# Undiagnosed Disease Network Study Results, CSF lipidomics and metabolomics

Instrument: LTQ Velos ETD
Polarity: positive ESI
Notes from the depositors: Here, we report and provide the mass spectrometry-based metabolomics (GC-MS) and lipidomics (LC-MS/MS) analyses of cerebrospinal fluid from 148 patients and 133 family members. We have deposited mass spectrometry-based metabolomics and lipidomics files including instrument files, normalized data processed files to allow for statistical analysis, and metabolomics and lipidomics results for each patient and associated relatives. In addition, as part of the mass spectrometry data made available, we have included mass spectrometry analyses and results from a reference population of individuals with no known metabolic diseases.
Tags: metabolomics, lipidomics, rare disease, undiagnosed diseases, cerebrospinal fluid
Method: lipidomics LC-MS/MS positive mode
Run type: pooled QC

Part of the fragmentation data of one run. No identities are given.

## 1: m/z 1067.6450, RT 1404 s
843.396=4
899.458=21
955.520=100
1011.585=12
1067.633=1

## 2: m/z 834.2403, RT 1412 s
149.045=12
184.074=100
221.085=18
225.044=5
267.000=5
281.052=14
283.049=6
285.009=5
299.063=9
341.017=8
355.071=27
356.071=13
357.069=19

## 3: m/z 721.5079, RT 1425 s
311.268=19
372.440=20
403.325=16
469.392=31
479.450=17
595.346=25
621.301=21
633.842=19
636.438=74
637.350=27
661.538=100
662.752=34
663.679=72
676.716=22
677.511=18
685.289=45
686.099=22
686.974=27
691.412=21
702.761=48
703.618=92
704.540=73

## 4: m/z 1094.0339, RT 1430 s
367.361=7
413.477=5
465.393=7
466.658=4
467.513=4
651.634=17
652.504=4
731.663=9
749.578=77
750.617=7
789.686=5
831.507=7
974.650=4
1011.801=4
1019.593=4
1035.790=100
1036.809=8
1044.795=4
1050.737=4
1066.713=4
1075.106=5
1075.996=19

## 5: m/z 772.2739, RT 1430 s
147.066=15
149.045=43
167.056=4
207.033=22
209.012=4
221.085=100
225.043=55
227.023=1
239.096=27
267.000=1
281.052=41
285.010=2
295.104=19
299.062=23
313.115=2
341.018=2
355.071=10
359.030=1
369.123=7
673.514=1

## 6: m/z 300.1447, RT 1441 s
68.984=6
128.054=9
137.140=18
170.959=11
183.033=6
199.238=26
200.158=8
211.946=5
214.120=6
227.187=5
240.174=27
241.145=12
242.206=20
244.134=5
245.293=14
258.164=12
258.874=4
282.157=74
283.257=100
290.974=6

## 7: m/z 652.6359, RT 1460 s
283.229=12
297.337=55
311.353=37
339.113=10
343.264=7
368.384=15
376.431=7
384.305=7
385.357=8
422.496=9
428.654=8
507.291=8
524.347=9
526.842=6
541.518=6
591.442=8
594.369=18
595.352=13
607.287=8
634.532=44
635.340=100
638.192=9

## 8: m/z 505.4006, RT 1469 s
253.129=33
269.053=6
309.289=5
329.320=11
417.193=5
421.084=7
425.324=8
435.519=6
443.402=4
445.276=13
446.250=5
447.251=21
448.230=8
449.379=4
459.368=5
461.679=5
469.311=9
473.162=6
487.362=34
488.410=21
497.144=32
505.403=100

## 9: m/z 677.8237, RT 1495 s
298.241=3
308.898=3
341.346=11
343.191=3
449.409=3
489.243=3
535.301=2
545.301=5
547.233=2
562.054=3
579.349=2
589.494=2
617.386=13
618.448=3
619.471=8
620.295=2
621.340=3
635.357=2
642.788=18
659.632=57
660.820=25
661.450=100

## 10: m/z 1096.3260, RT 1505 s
464.549=12
549.387=7
786.466=8
845.830=9
858.834=8
908.875=11
967.557=6
1002.811=6
1012.711=13
1014.056=7
1037.424=26
1050.163=7
1054.281=12
1060.813=7
1061.474=13
1075.053=27
1076.167=19
1077.135=9
1078.068=12
1079.021=100
1079.894=80
1089.476=8

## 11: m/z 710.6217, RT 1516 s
95.085=1
109.101=2
121.101=1
132.077=21
135.117=2
147.117=3
149.133=1
161.133=3
175.149=1
243.212=1
311.295=17
325.311=2
342.276=100
369.353=7
411.349=1
493.426=1

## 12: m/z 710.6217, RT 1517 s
311.268=11
325.320=2
342.261=100
343.224=1
411.308=4
437.363=2
465.405=2
467.376=3
493.456=2
521.584=1
577.562=2
692.610=2
693.531=2

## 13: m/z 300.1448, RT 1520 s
69.072=6
168.184=15
181.155=5
182.097=9
183.788=26
185.935=7
202.053=6
212.174=15
213.220=17
223.052=12
240.240=15
241.122=24
242.996=10
245.273=10
254.264=10
282.224=29
283.123=100

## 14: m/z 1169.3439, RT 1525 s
445.218=18
519.428=62
525.200=38
619.585=24
661.519=23
936.001=28
979.349=31
1001.602=17
1003.086=34
1050.981=17
1055.787=30
1083.946=56
1096.168=20
1109.392=21
1110.172=21
1111.088=14
1114.008=89
1122.872=28
1136.662=17
1138.593=20
1150.844=100
1151.777=48

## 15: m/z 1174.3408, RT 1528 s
431.156=15
516.207=15
529.040=18
537.530=23
782.520=15
842.546=22
920.557=21
921.712=38
942.971=21
1031.507=22
1047.866=17
1054.162=15
1093.832=18
1097.057=23
1100.588=17
1113.223=17
1114.887=37
1121.016=19
1138.723=23
1144.733=57
1156.219=100
1157.329=71

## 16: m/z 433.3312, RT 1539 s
83.105=2
99.117=21
113.099=2
127.085=70
141.097=80
149.026=15
167.077=2
275.049=100
289.160=78
293.165=23
307.137=22
320.941=9
322.972=8
345.160=3
359.173=4
373.109=7
375.115=6
377.228=2
397.271=4
415.333=14
416.259=21
433.337=31

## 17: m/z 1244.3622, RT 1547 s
344.841=17
684.417=27
911.679=15
1126.746=18
1133.190=16
1138.427=30
1143.091=6
1159.604=12
1183.352=14
1184.554=36
1185.946=41
1199.972=11
1208.190=25
1213.980=8
1226.013=100
1227.147=88

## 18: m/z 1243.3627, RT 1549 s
568.514=6
615.742=4
749.785=11
797.669=5
895.620=10
1003.955=8
1007.866=7
1033.253=26
1034.819=4
1059.991=7
1087.536=7
1143.340=4
1158.280=12
1182.973=18
1184.255=12
1185.661=16
1186.690=8
1207.028=6
1214.726=8
1225.142=100
1226.053=82
1226.947=9

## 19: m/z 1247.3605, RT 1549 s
696.642=12
733.936=66
807.967=51
871.489=51
935.442=66
990.976=55
1045.555=36
1089.370=61
1129.621=41
1155.705=17
1169.256=100
1187.883=17
1189.869=51
1193.234=40
1208.095=17
1211.208=39
1212.283=67
1212.964=43
1229.135=26
1230.284=88

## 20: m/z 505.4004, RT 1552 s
221.015=14
253.074=51
263.255=16
269.095=13
281.141=31
282.188=17
283.143=35
300.075=15
313.256=18
387.247=14
417.076=16
420.187=15
421.199=18
429.188=18
445.185=59
447.265=54
449.305=25
459.491=16
461.245=16
487.465=100
488.412=42
496.906=61

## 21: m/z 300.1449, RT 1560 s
112.127=4
142.043=4
189.196=4
214.847=8
241.185=6
242.043=12
244.214=11
245.248=4
254.139=28
281.884=35
283.275=100

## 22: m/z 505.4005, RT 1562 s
252.967=88
269.128=20
281.034=35
282.000=40
282.988=52
309.114=21
340.968=15
373.167=17
417.015=36
418.245=18
419.253=24
419.989=16
431.173=22
445.289=44
446.415=19
447.233=45
449.318=27
487.416=98
488.370=69
489.215=19
496.073=22
497.094=100

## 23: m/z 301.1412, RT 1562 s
301.077=1
301.146=100
301.204=1
301.219=1
301.250=1

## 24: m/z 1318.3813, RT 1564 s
860.678=27
957.154=100
1036.059=13
1079.082=72
1270.035=77
1279.987=47
1300.101=48
1301.657=97

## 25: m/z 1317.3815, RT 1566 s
856.799=14
870.605=58
889.761=57
1004.681=26
1139.077=38
1153.093=11
1176.021=53
1185.684=100
1253.562=89
1262.144=34
1267.012=20
1268.988=53
1298.611=35

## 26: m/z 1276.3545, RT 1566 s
264.960=4
266.968=7
281.007=30
294.982=3
298.964=5
324.998=13
326.932=8
340.986=25
345.132=2
355.046=100
359.032=5
369.176=4
414.994=8
429.055=96
503.059=63
577.018=10
1021.152=2
1240.916=3
1242.766=2
1243.409=2
1258.361=7
1259.189=17

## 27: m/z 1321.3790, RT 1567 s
767.462=29
785.830=14
966.058=96
1139.885=94
1220.166=49
1238.702=60
1257.967=29
1261.310=17
1263.088=92
1275.478=65
1282.403=40
1283.060=100
1285.601=26
1286.784=16
1299.815=9
1301.963=38
1303.309=72
1315.797=12

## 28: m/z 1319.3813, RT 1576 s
840.783=12
986.499=12
1034.756=21
1130.886=19
1175.896=17
1187.630=17
1201.548=10
1203.707=13
1226.638=26
1233.318=15
1234.219=24
1259.860=23
1261.169=20
1262.006=15
1263.618=11
1269.049=27
1281.885=10
1283.096=21
1288.772=27
1291.490=10
1301.023=100
1302.016=70

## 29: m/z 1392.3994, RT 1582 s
761.612=60
1291.883=37
1296.915=51
1327.206=58
1331.139=29
1332.134=100
1333.131=33
1356.930=62
1371.291=54
1373.806=87
1374.610=18

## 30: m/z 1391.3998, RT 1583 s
475.367=58
641.604=58
1242.213=15
1275.795=22
1301.231=53
1303.490=10
1316.318=46
1326.027=61
1332.111=74
1333.173=9
1353.547=50
1356.753=100
1373.268=26
1374.368=68
1375.277=12
1380.995=36

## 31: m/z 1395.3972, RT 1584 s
705.469=78
751.177=81
838.940=56
873.762=29
1143.632=19
1146.778=66
1195.158=51
1277.331=14
1307.736=60
1328.206=47
1341.522=18
1376.057=58
1376.668=40
1377.855=100

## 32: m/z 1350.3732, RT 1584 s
281.032=16
295.178=2
325.001=9
327.091=5
341.041=30
344.995=1
355.056=84
358.938=6
369.149=5
415.103=7
428.192=2
429.079=100
503.073=46
503.701=2
577.064=7
651.159=3
1315.176=2
1316.509=1
1317.338=2
1331.531=1
1332.569=3
1333.479=8

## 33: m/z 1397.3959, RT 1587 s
556.475=25
568.721=37
700.964=60
865.580=23
908.230=37
958.882=21
1056.229=56
1132.190=31
1145.015=32
1146.006=82
1223.202=29
1260.106=31
1264.018=34
1286.136=25
1336.203=48
1337.048=27
1339.923=32
1345.932=30
1348.360=28
1355.455=39
1379.028=46
1379.911=100

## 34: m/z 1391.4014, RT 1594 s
917.315=8
1046.180=9
1190.895=7
1191.720=9
1248.248=9
1250.112=8
1262.911=8
1275.753=9
1303.807=8
1307.986=9
1328.143=24
1333.677=20
1335.695=16
1344.612=13
1346.555=8
1347.656=12
1348.588=20
1357.595=12
1363.074=13
1374.786=100
1375.828=92
1378.900=13

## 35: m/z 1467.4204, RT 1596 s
581.458=19
818.262=13
831.771=14
1097.201=31
1163.130=10
1382.218=35
1404.260=100
1406.645=34
1408.018=19
1416.300=15
1416.928=21
1430.265=31
1448.977=71
1449.844=92
1451.185=23

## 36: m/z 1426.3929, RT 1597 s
324.963=16
326.052=7
326.906=9
340.970=42
341.974=14
342.984=8
355.001=84
356.039=33
356.972=16
358.949=7
369.164=6
415.009=10
429.042=100
430.059=53
431.062=27
503.048=54
504.077=27
505.076=15
577.117=5
1392.544=5
1408.013=11
1409.227=9

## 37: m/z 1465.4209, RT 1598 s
705.156=12
819.202=13
905.127=28
1382.816=38
1401.941=16
1420.399=46
1449.009=100

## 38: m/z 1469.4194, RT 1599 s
475.126=12
500.082=23
659.703=22
714.831=11
1203.387=100
1307.969=41
1329.165=9
1355.381=31
1395.336=14
1402.920=18
1407.779=19
1410.653=37
1411.444=11
1415.530=30
1418.400=44
1433.565=20
1436.889=15
1438.129=26
1450.219=74
1451.067=61
1452.155=32
1460.432=19

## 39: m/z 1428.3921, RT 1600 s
325.007=13
326.055=18
326.962=20
341.083=26
341.978=26
343.055=23
344.043=10
355.008=76
356.063=54
357.070=63
358.154=20
359.124=13
429.108=90
430.067=51
431.021=100
432.071=30
503.187=46
504.112=37
505.140=62
506.205=16
1395.303=9
1411.242=15

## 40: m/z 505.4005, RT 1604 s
253.075=38
281.051=8
282.126=28
283.103=24
321.182=12
342.348=8
373.907=9
389.234=8
401.382=8
416.400=8
417.215=10
421.040=12
427.510=12
431.255=11
445.313=15
446.312=12
447.485=23
448.246=11
468.887=9
487.412=100
488.431=47
496.964=97

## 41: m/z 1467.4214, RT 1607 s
662.612=12
682.118=13
844.187=11
1093.743=13
1147.036=25
1210.964=12
1212.804=11
1224.363=17
1382.580=19
1407.023=69
1408.139=50
1409.199=38
1418.465=13
1422.648=12
1424.389=15
1431.897=28
1448.360=56
1449.254=100
1450.198=60
1451.806=16
1457.981=20
1461.726=25

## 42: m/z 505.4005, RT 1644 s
253.020=100
267.061=17
269.044=12
283.135=21
360.184=14
370.452=12
405.049=13
420.232=15
421.135=17
443.365=16
445.315=31
446.408=15
447.294=57
448.187=14
459.449=14
461.118=17
469.196=15
486.674=16
487.407=88
488.377=68
495.359=11
496.980=57

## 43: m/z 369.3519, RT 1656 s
135.166=46
147.093=39
149.146=29
161.136=68
163.126=15
175.169=32
179.231=16
189.198=39
203.166=45
205.217=18
215.163=31
217.173=21
229.166=30
233.227=55
243.198=100
245.202=14
247.271=26
257.207=43
259.289=50
273.259=33
287.298=55
313.317=20

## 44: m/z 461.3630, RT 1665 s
83.114=6
85.103=36
97.115=3
99.084=41
113.105=8
141.080=80
149.026=10
155.115=69
167.133=3
287.191=1
289.107=100
289.773=2
303.146=93
307.160=38
321.196=31
329.217=1
401.275=3
403.276=4
425.309=1
442.496=1
443.363=5
444.487=2

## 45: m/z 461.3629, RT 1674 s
85.111=38
99.090=47
141.138=74
149.086=11
155.126=55
167.131=2
289.089=100
300.983=2
303.097=83
307.200=35
320.027=1
321.172=29
401.187=4
402.247=1
403.193=4
419.108=1
442.422=1
443.392=6
444.372=2

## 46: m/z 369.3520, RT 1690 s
109.112=17
135.124=60
147.088=45
149.118=37
161.119=63
163.163=20
175.184=30
179.207=21
203.183=51
205.206=20
215.160=34
217.188=21
219.242=28
229.175=32
233.202=67
243.211=100
245.220=14
257.253=52
259.223=54
273.335=38
287.257=54
313.280=20

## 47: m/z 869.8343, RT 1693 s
95.086=8
101.918=5
109.103=7
121.103=5
151.995=5
189.997=5
249.099=5
273.947=5
314.694=5
410.661=6
417.897=5
489.358=6
565.518=14
582.552=100
584.567=46
587.507=11
591.537=11
599.514=8
850.611=7

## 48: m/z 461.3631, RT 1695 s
83.106=9
85.109=36
99.102=43
141.119=75
149.047=7
155.159=55
166.986=3
287.247=3
289.101=100
303.141=81
307.179=36
321.193=31
329.260=1
375.745=1
401.315=4
403.252=3
405.255=1
443.302=10
444.394=3
452.876=2

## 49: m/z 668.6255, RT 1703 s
217.079=2
283.206=8
323.024=2
369.312=45
370.378=100
371.356=62
395.432=3
398.118=4
515.335=2
553.324=2
563.680=2
569.493=3
584.031=2
607.459=2
608.800=4
610.611=4
613.254=2
623.500=2
632.682=3
650.390=15
651.376=10
652.001=2

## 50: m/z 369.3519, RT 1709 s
135.088=63
147.082=55
149.126=45
161.123=82
175.099=38
179.130=16
189.134=55
203.177=52
215.171=43
217.224=23
219.220=31
229.190=32
233.228=71
243.187=100
245.218=20
257.217=60
259.218=51
273.252=49
285.216=17
287.228=67
313.319=21
369.348=62

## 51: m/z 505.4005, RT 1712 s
253.057=9
269.003=5
283.234=6
321.277=5
387.242=10
400.017=5
405.269=5
420.436=10
431.373=7
438.122=5
445.094=13
446.496=11
447.210=34
448.152=10
462.264=7
463.496=5
469.286=6
487.331=55
488.416=31
489.374=5
497.068=49
505.394=100

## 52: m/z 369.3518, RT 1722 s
135.121=62
147.090=49
149.115=36
161.131=79
163.149=21
175.162=43
189.184=64
203.192=58
205.198=25
215.201=42
217.201=18
219.190=30
229.144=33
233.214=79
243.187=100
247.218=24
257.251=64
259.233=60
273.281=39
287.261=57
313.264=27
369.348=73

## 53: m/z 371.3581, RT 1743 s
135.133=38
136.146=36
149.153=37
161.140=34
162.150=45
189.186=35
190.203=42
204.182=44
216.212=43
220.243=33
230.225=34
234.233=46
243.281=39
244.247=100
245.239=42
258.229=69
259.258=53
260.302=62
261.279=38
274.275=47
288.314=50
289.295=37

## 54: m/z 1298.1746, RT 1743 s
674.593=24
729.653=9
836.509=9
1045.408=6
1095.921=7
1168.052=6
1179.907=6
1221.663=9
1238.994=5
1240.931=8
1243.041=13
1249.906=17
1256.207=14
1259.177=10
1262.230=9
1265.726=6
1268.887=10
1276.815=9
1280.059=100
1280.826=33
1281.965=38
1283.027=11

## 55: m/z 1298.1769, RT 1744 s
673.749=29
978.552=8
1046.956=16
1066.045=9
1163.878=9
1240.213=8
1242.170=17
1248.941=31
1259.754=10
1262.472=24
1263.134=8
1266.825=37
1267.922=15
1279.020=100
1280.175=9
1282.119=21

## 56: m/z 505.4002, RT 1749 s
253.318=13
285.193=10
318.358=10
331.050=9
357.255=10
358.956=9
379.224=10
387.672=9
409.690=9
417.274=14
420.778=24
445.320=38
446.121=9
447.203=51
448.317=16
450.343=9
459.332=10
461.432=12
469.496=26
487.409=100
488.341=76
497.124=89

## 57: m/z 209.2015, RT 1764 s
100.111=11
121.088=1
125.131=1
135.130=1
139.099=32
140.041=1
149.057=100
151.140=3
153.181=9
163.197=2
167.084=48
167.999=1
181.207=2
182.181=58
191.024=89
192.210=1

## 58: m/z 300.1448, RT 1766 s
111.071=18
150.140=11
155.081=26
187.157=8
210.101=12
214.997=68
218.037=26
224.073=9
229.250=14
239.956=71
245.101=29
258.168=15
282.228=87
283.350=100

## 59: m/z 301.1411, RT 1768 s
301.062=1
301.146=100
301.202=1
301.251=1

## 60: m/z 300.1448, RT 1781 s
83.101=5
100.128=8
153.913=6
160.994=19
187.057=17
188.963=20
195.220=12
222.202=8
239.207=9
240.163=27
241.993=71
243.114=16
244.271=6
245.056=100
254.236=35
256.861=13
257.926=9
258.950=11
270.288=18
282.229=97
283.146=86

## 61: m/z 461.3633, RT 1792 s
83.065=8
85.096=42
99.053=46
113.069=7
141.084=91
148.965=11
155.145=65
167.058=2
287.995=4
289.113=100
303.098=92
307.158=37
321.186=34
343.173=2
345.177=2
377.037=2
401.264=5
403.102=7
425.204=2
443.311=6
444.257=4
452.813=4

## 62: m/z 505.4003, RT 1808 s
253.046=20
263.294=11
268.016=10
268.922=15
275.180=15
320.100=13
329.259=13
387.236=26
388.224=11
389.297=10
399.169=10
419.959=15
421.061=29
429.222=14
443.498=14
447.134=77
448.134=18
461.293=13
481.789=10
487.324=100
488.346=50
496.949=54

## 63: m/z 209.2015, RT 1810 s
55.029=1
84.104=1
110.150=1
122.123=2
126.117=1
139.110=34
149.019=100
163.210=2
165.180=1
167.109=59
168.119=2
173.144=2
177.197=1
181.227=4
182.161=61
186.032=1
191.017=100
191.898=6
197.091=2
